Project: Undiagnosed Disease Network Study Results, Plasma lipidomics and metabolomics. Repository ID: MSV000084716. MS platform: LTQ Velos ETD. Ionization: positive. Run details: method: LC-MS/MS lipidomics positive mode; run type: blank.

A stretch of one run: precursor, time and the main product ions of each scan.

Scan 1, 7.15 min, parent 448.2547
major [>20%]: 169.0842,318.1642,413.1317,430.3205,431.2112
minor [<20%]: 98.9851,101.0750,109.1417,111.0790,113.0301,115.0240,123.0355,125.0908,131.0733,137.1710,141.0889,155.0635,157.0539,171.0023,187.0582,204.1749,243.1222,288.9423,290.1474,307.1255,308.2472,371.1758,373.1525,381.2069,388.2153,389.1927,397.2475,403.2739,429.4108,432.0294,439.7254

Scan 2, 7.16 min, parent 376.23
major [>20%]: 99.0316,157.0395,341.2001,358.4268,359.2066
minor [<20%]: 95.1056,97.0824,109.0881,111.0533,113.0288,115.1315,123.1418,125.1205,127.0815,141.1643,153.1685,169.1569,171.2052,183.1851,185.1969,195.2232,229.2036,256.2617,257.2973,258.2707,259.2739,299.1819,301.2907,316.2174,317.2698,323.1903,325.1963,330.2894,331.2805,340.3873,357.2971

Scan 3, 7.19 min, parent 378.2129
major [>20%]: 97.1083,99.0215,101.0381,110.9608,113.0191,115.1350,123.0827,141.0761,157.0390,248.2474,343.1538,359.3537,360.2782,361.1278
minor [<20%]: 85.0433,95.0812,98.1209,109.0938,125.0839,137.0183,139.1405,142.1535,155.0054,159.0819,165.1205,191.1873,195.0998,231.0745,289.2276,290.2525,301.2495,318.1578,327.2502,332.1583,342.0106,350.4042

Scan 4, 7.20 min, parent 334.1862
major [>20%]: 101.0822,149.1974,157.1721,169.1707,171.1830,299.1158,316.3159,317.1723
minor [<20%]: 109.1325,121.0722,131.1679,141.1377,143.1106,153.1423,167.1374,187.1703,189.1680,191.1211,201.2415,204.2508,215.1097,217.2213,225.2301,229.1767,233.2166,243.1901,251.2433,257.2135,271.3304,274.2021,276.2081,288.2775,290.2676,298.3145,306.3364,325.8509

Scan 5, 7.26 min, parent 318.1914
major [>20%]: 99.0159,156.9990,301.1308
minor [<20%]: 95.0414,97.0643,101.0338,109.1297,111.0588,112.9654,115.0090,123.1508,125.1038,126.9905,137.1519,140.9721,143.0909,165.1851,169.0659,171.0106,183.0999,187.1431,191.1850,203.1209,213.1484,214.9969,241.0696,243.1743,258.1974,283.2141

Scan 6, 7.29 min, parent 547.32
major [>20%]: 528.8341,529.5055,530.4378
minor [<20%]: 175.1215,229.1885,283.2015,335.3020,341.2436,343.3202,357.2495,359.3007,361.4459,363.2920,373.3320,389.2752,403.3713,417.3136,431.1378,445.3232,446.7734,447.5121,459.3509,461.4019,470.4382,473.4949,485.5147,486.7970,487.4672,488.6971,489.4262,496.3703,501.3318,503.2721,511.5835,512.3419,538.6407

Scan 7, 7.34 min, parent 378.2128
major [>20%]: 97.1253,99.0320,101.1058,114.9886,157.0818,343.1556,359.4068,360.3428,361.2789
minor [<20%]: 85.0475,111.0987,113.0886,123.0754,137.0801,141.1093,152.1093,153.1338,155.0741,159.1598,171.1263,179.1761,187.2019,191.1097,195.1889,231.2572,248.1472,265.1438,272.2440,273.1185,285.1236,287.2480,290.1826,311.1432,318.1712,332.3045,342.3530

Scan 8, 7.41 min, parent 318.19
major [>20%]: 99.0390,157.0441,301.1552
minor [<20%]: 95.0786,101.0999,109.0452,111.1192,113.0866,115.0858,123.1507,125.1171,127.1410,137.1737,141.1518,143.0740,155.0985,165.0831,169.0559,171.1821,183.1229,187.1349,203.0097,241.1869,243.1992,255.2114,283.1438,299.2946,300.3450

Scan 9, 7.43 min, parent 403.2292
major [>20%]: 283.2637,284.2672
minor [<20%]: 95.0855,109.1013,121.1014,123.0409,123.0805,123.1168,129.0183,135.1173,137.0576,137.0955,139.0025,185.0824,197.0785,255.1192,271.0977,329.1558,384.2286,385.2376,385.3118

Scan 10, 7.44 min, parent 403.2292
major [>20%]: 283.3187,329.1022,385.3255
minor [<20%]: 123.1066,197.1556,255.2272,269.1280,271.2361,273.1666,284.2960,327.3965,343.2720,345.3279,357.3391,359.0671,361.1830,367.3851,368.3149,375.4042,384.4025,386.3253

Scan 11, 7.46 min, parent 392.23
major [>20%]: 113.1032,280.1550,357.1685,373.3662,374.3296,375.1780
minor [<20%]: 97.1358,99.0307,109.1238,111.0988,114.1198,115.1279,123.1405,149.0078,150.1306,157.0269,167.0632,169.0521,171.1646,195.2166,209.0470,262.2033,279.2565,301.3016,315.2968,329.2765,330.2845,332.2849,333.2312,334.2598,341.0312,346.3411,348.1884,356.1998,364.1859,384.2096

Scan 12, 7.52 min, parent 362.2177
major [>20%]: 344.2544,345.1743
minor [<20%]: 99.0707,101.0610,111.0780,113.1253,115.1223,123.0461,125.1461,132.1728,133.1459,141.1423,149.1544,157.0940,177.1532,214.9592,226.9828,243.1897,250.2082,257.1168,259.3116,260.2823,271.2002,285.2017,287.2031,288.3318,295.2813,299.2761,302.2357,304.2516,316.3101,326.2872,327.2782,334.3540,343.3344,345.8213

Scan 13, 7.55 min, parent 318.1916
major [>20%]: 99.0519,157.0587,301.1739
minor [<20%]: 95.1063,101.0726,109.0884,113.0494,115.0746,123.0726,125.1233,127.1331,137.1420,141.1599,143.0734,155.1200,165.1236,169.0755,171.1077,183.1941,187.1634,191.1955,203.0973,213.1971,227.0453,241.2357,243.0855,255.1193,258.0580,283.0096

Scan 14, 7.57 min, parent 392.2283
major [>20%]: 99.1165,113.0685,149.0165,157.0970,280.1265,357.1940,373.3353,374.2977,375.1750
minor [<20%]: 95.1248,97.0705,101.0962,109.1397,111.1450,115.1517,123.1305,125.0209,139.1257,150.0932,151.1523,153.1680,167.0741,171.1738,191.1212,223.1958,262.1703,279.2415,329.1872,331.3614,332.3184,333.1534,334.1735,341.1947,346.3188,356.0275,384.2879

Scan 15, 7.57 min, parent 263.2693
major [>20%]: 132.1385
minor [<20%]: 95.0856,104.9923,109.0649,109.1011,113.0600,121.1014,123.0804,123.1171,133.1011,137.0963,147.1172,151.0761,175.1123,203.1070,203.1433,205.0857,205.1223,217.1220,217.1589,221.1167,227.1442,245.1172,245.1539,245.1906,245.2268

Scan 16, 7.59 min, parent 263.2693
major [>20%]: 132.0877,245.1418
minor [<20%]: 146.1926,203.0956,205.2080,217.1843,221.1726

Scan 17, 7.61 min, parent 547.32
major [>20%]: 529.4401,530.3666
minor [<20%]: 177.0880,269.1144,277.1730,283.1471,303.1498,317.2077,339.2645,341.2755,343.1996,349.3408,355.2610,359.2414,379.4343,381.2070,415.3821,417.2374,429.1230,433.2007,447.3902,458.4603,459.2949,471.4370,473.3521,485.4143,487.3613,489.2827,493.3979,494.3759,501.4610,503.4064,511.2348,512.3868,528.7473,538.5126

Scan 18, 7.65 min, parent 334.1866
major [>20%]: 97.0493,101.1372,113.1229,115.1440,157.0199,169.0853,171.1544,215.1886,316.2587,317.1568
minor [<20%]: 95.0450,99.0788,109.0805,111.0651,123.0234,125.0151,127.0568,131.1330,139.1266,141.1744,149.0852,155.1935,167.1571,187.0520,204.1403,229.2851,232.1043,241.1008,271.2021,274.0464,276.3000,278.2292,288.2682,292.3211,298.2641,299.1733

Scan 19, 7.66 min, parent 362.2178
major [>20%]: 344.2747,345.1707
minor [<20%]: 93.1246,95.0570,97.0386,99.0113,101.0962,111.1217,113.0391,115.1403,131.0836,132.1435,133.1447,137.0723,139.1194,141.0514,157.0258,169.1624,181.1689,187.0231,215.1811,229.0782,232.1334,243.2129,249.1772,260.1988,265.1947,271.1582,285.1488,302.2049,316.3069,317.2227,318.1591,327.1117,334.4151,343.3204

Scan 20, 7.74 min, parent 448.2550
major [>20%]: 141.1483,169.0538,318.1718,413.1507,429.4130,430.3181,431.1891
minor [<20%]: 97.0195,99.0630,100.9991,109.0533,111.0383,113.0970,115.1382,123.1115,125.0843,139.1608,142.1806,155.1057,156.9920,165.1725,171.0515,183.1288,187.1698,204.1447,229.1573,289.1777,290.2023,308.1664,371.1825,381.3200,388.2343,403.2267,404.2173,412.4195,439.7479

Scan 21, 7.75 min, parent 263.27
major [>20%]: 132.1386
minor [<20%]: 95.0854,104.9924,109.1012,113.0597,123.0807,123.1172,135.1169,137.0965,175.1120,203.1070,205.0853,217.1231,217.1596,221.1178,227.1434,245.1179,245.1540,245.1897,245.2271

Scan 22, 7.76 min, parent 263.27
major [>20%]: 132.1320,245.1689
minor [<20%]: 203.1216,205.2339,217.1502,221.1976

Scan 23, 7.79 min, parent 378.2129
major [>20%]: 99.0041,101.1047,113.0498,115.1376,141.0497,157.1169,195.2245,248.2075,360.2284,361.1764
minor [<20%]: 95.1241,109.1122,111.0925,123.0586,125.0329,133.0689,137.1759,142.1646,153.1909,155.1745,159.1378,171.1185,177.2286,196.1558,197.1446,229.2173,231.1570,271.3032,290.2145,318.2139,327.2182,333.2590,334.2090,342.3073,343.2117,359.3249

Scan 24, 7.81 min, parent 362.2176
major [>20%]: 344.4049,345.2827
minor [<20%]: 95.0210,99.0816,101.0431,111.0995,113.1186,115.0582,121.1024,123.1308,132.1575,133.1050,139.1565,141.1231,153.1641,157.0769,169.0378,171.1956,181.1819,215.1915,231.2722,232.2603,243.2349,250.1454,255.1285,259.1129,260.1124,281.0929,288.1460,299.1987,302.2451,303.2026,317.2341,320.3994,326.2257,327.2227

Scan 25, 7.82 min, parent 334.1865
major [>20%]: 97.1131,169.1820,171.1808,299.2643,316.2344,317.2046
minor [<20%]: 109.0526,111.1189,112.9250,115.1047,125.1415,127.1698,139.0869,141.0793,143.1095,149.1298,151.1072,153.1147,157.1255,165.1168,167.1331,183.2377,187.2422,199.1639,211.0204,215.2433,229.1103,249.2172,257.1212,259.2362,271.2650,274.2518,276.2908,288.2548,290.2384,298.3078

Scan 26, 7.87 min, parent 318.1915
major [>20%]: 157.0709,301.1431
minor [<20%]: 95.0824,97.0717,99.0291,109.1069,111.0612,113.0661,115.0784,123.1435,125.0249,127.1072,137.0221,141.0628,143.0579,153.1446,155.1273,165.1198,167.1668,169.1575,171.0900,183.1587,203.1180,243.1316,258.1414,283.2027,299.3371

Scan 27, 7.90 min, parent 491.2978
major [>20%]: 432.2759,457.3900,473.5161,474.4450,475.3538
minor [<20%]: 111.1441,113.1433,115.1458,123.1286,127.1707,131.1632,137.1664,169.1464,171.2149,182.9888,195.1494,231.1277,248.2135,287.1691,319.3774,321.2765,362.2682,375.2014,404.3405,415.3760,429.2466,430.3086,433.3846,434.3723,439.2526,441.4157,447.4442,455.3096,456.5065,483.3358,483.9912

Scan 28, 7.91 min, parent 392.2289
major [>20%]: 97.0694,113.1232,148.9629,157.1344,279.0561,280.1468,357.2548,373.3930,374.3068,375.1833
minor [<20%]: 99.0781,111.1425,115.0322,127.1297,131.0643,137.1766,139.0984,141.0991,150.0401,165.1511,167.1643,168.1254,169.1901,252.1216,262.1732,315.2353,317.2751,329.2576,332.1485,333.2257,334.2939,346.3491,348.1581,356.2875,364.0551,384.2160

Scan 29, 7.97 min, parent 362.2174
major [>20%]: 344.1628,345.1678
minor [<20%]: 95.0752,101.1341,111.1277,113.1138,115.1267,123.1284,127.1010,132.1112,139.0933,157.1520,181.1677,191.2115,192.2410,215.2727,232.2226,243.1587,259.2245,260.2516,265.1175,271.0942,280.3464,287.2419,288.3057,295.2069,299.1286,302.2434,303.1581,304.3329,316.3419,317.2243,326.2451,327.3157,334.3899,345.8465

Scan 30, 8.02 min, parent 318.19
major [>20%]: 157.0378,301.1144
minor [<20%]: 97.1124,99.0742,109.1029,111.0822,113.0886,115.0191,123.1607,125.1544,127.1154,141.0989,143.0381,155.0715,165.1359,169.1124,171.0836,183.1434,187.1078,203.0686,243.1256,255.0504,283.1736

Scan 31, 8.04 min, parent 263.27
major [>20%]: 132.1385
minor [<20%]: 95.0855,104.9923,109.0649,109.1011,121.1014,123.0805,123.1170,137.0965,146.1544,175.1120,203.1073,203.1431,205.0852,217.1227,217.1599,227.1437,245.1178,245.1541,245.1901,245.2267

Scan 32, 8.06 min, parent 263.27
major [>20%]: 132.1168,245.1787
minor [<20%]: 146.1749,203.1232,217.1460,221.2182

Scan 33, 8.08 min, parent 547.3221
major [>20%]: 417.1811,529.4857,530.3939
minor [<20%]: 123.1016,180.9506,197.1831,255.1299,265.1812,283.1233,327.1220,343.1636,349.2460,357.3290,359.3092,361.1763,387.3394,389.3071,415.2379,433.3760,443.4035,445.4375,447.2655,459.3173,470.5060,471.3824,473.2074,485.4454,487.2444,488.0551,489.2828,501.4375,503.2801,511.4004,512.2769,528.5186,538.5889

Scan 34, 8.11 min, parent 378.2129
major [>20%]: 97.1243,99.0816,113.1146,115.0711,123.1423,141.0625,157.0394,195.1953,248.1516,360.2885,361.2556
minor [<20%]: 93.1185,101.0915,109.1406,125.0696,131.1331,133.1458,142.0782,155.1425,159.0972,171.1720,179.2033,183.2303,191.1006,227.0379,231.0956,287.1617,290.2261,301.1262,318.0544,320.3282,334.2823,342.2413,343.1478,350.3115,359.4171

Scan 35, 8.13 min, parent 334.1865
major [>20%]: 99.1293,101.1357,169.1062,171.1009,299.1805,316.2316,317.1884
minor [<20%]: 109.0710,111.1331,115.1014,125.1041,131.1637,139.0482,141.0935,143.1608,149.1092,153.1591,155.1713,157.0117,159.1588,167.1560,182.9906,185.1024,189.0849,199.1702,204.1925,215.1927,229.1322,232.1820,247.1830,248.3104,257.1067,274.1714,283.2667,288.2845,306.3210

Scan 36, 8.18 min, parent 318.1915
major [>20%]: 157.0524,301.1199
minor [<20%]: 95.0892,97.0614,99.0275,101.0322,109.0843,111.1168,113.0787,115.0649,123.0893,127.0274,137.0875,141.1026,143.0962,155.1048,165.1507,169.1475,171.0244,183.1086,201.1602,203.1088,241.1776,243.0979,258.2034,283.1520,299.1909,300.3401

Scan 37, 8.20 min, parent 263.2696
major [>20%]: 132.1385
minor [<20%]: 95.0857,104.9923,109.0649,109.1013,113.0597,121.1014,123.0807,137.0964,146.1541,147.1168,175.1124,203.1071,205.0857,217.1228,217.1594,221.1172,227.1440,245.1174,245.1540,245.2265

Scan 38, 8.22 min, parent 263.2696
major [>20%]: 132.0880,245.1506
minor [<20%]: 205.0692,217.1917,221.1094,227.2261

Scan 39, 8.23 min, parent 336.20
major [>20%]: 300.3409,318.2251,319.1792
minor [<20%]: 99.0825,113.1289,123.0460,137.0708,138.1322,161.1684,164.1983,165.0996,166.1502,167.0841,169.1551,178.2167,188.1993,189.2246,196.0908,205.1129,218.1769,222.1503,239.2716,248.1837,252.2705,274.2983,276.0992,277.2265,278.2556,279.1080,282.2106,285.2694,288.2658,290.2351,293.1906,294.2029,301.3147

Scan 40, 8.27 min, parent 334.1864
major [>20%]: 97.0017,115.1014,171.0705,299.1054,316.2122,317.1607
minor [<20%]: 95.1187,99.1205,101.0288,109.0498,111.0769,113.0688,123.1123,125.1232,127.1527,131.0890,139.1507,141.1085,149.1242,151.1107,155.1226,157.1035,169.1554,183.0995,187.2044,201.1769,204.1494,215.1299,257.1480,259.0720,271.1662,274.1863,291.2204,292.2228,298.2643,306.1564
